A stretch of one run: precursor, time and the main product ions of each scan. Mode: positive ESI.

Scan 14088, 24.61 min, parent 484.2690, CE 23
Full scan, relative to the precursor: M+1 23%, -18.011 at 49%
strong (>30%): 51.5967 51.8332 53.5248 54.4613 54.4925 65.8289 75.1702 81.1449 86.8392 104.4253 111.1807 121.1819 133.6893 140.8829 212.4153 249.5652 259.5427 484.2752

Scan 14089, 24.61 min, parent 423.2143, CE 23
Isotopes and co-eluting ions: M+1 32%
strong (>30%): 423.2138
medium (5-30%): 57.0132 248.9908 352.0560 368.6788 420.1059

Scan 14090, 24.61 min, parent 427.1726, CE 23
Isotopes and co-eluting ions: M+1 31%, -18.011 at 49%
strong (>30%): 427.1718
medium (5-30%): 222.9833 285.3295 356.1595

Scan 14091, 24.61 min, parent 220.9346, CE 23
strong (>30%): 90.9767
medium (5-30%): 59.9621 74.0570 89.9188 94.9980 101.0498 190.1468

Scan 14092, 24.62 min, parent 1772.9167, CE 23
strong (>30%): 161.6677 176.6167 224.2922 224.7339 332.3719 718.4179 887.5383 1072.9601 1371.7714 1612.9877

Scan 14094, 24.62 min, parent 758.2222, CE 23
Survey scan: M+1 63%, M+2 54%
strong (>30%): 281.0506 299.0617 355.0698 359.0282 415.0368 429.0885 503.1070
medium (5-30%): 149.0447 167.0553 172.9704 221.0849 225.0434 239.0954 295.1031 341.0184 369.1241 470.7834
weak (<5%): 85.9736 125.1547 393.3406 508.1716

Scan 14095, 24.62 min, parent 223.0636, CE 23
strong (>30%): 223.0634
medium (5-30%): 54.2082 54.5509 54.9256 62.4510 70.4048 81.6881 90.3054 92.7764 100.2448 126.4334 167.6660 172.5588

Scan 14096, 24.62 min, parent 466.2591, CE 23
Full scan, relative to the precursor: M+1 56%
strong (>30%): 81.6579 99.4302 106.6781 113.2726 117.3496 164.6498 272.0191 297.5539 307.4388 455.0013

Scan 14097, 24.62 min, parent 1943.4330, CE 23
strong (>30%): 157.5069 171.9699 176.3279 190.0899 196.1354 217.2887 236.2016 242.0561 259.6028 391.5108 701.0520 1550.7115

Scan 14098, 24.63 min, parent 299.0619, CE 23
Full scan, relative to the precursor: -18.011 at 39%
strong (>30%): 53.9634 55.9002 117.1150 156.0621 165.9045 198.1839 201.0702 292.8562 299.0626

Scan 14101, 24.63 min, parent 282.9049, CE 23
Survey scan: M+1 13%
strong (>30%): 50.8295 66.2836 69.7983 80.2817 95.9745 159.5194 188.5049 188.6385 204.6733

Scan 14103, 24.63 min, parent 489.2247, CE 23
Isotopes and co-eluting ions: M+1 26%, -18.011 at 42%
strong (>30%): 489.2250
medium (5-30%): 64.0412 96.8564 188.1585 202.0656 220.2316 400.9860

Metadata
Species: Homo sapiens
Acquired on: Thermo Orbitrap Exploris 240
This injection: strain: HFF-hTERT fibroblasts; material: cultured fibroblast cells; treatment: HCMV infection (TB40/E-GFP); time: 48 hours post infection
Dataset: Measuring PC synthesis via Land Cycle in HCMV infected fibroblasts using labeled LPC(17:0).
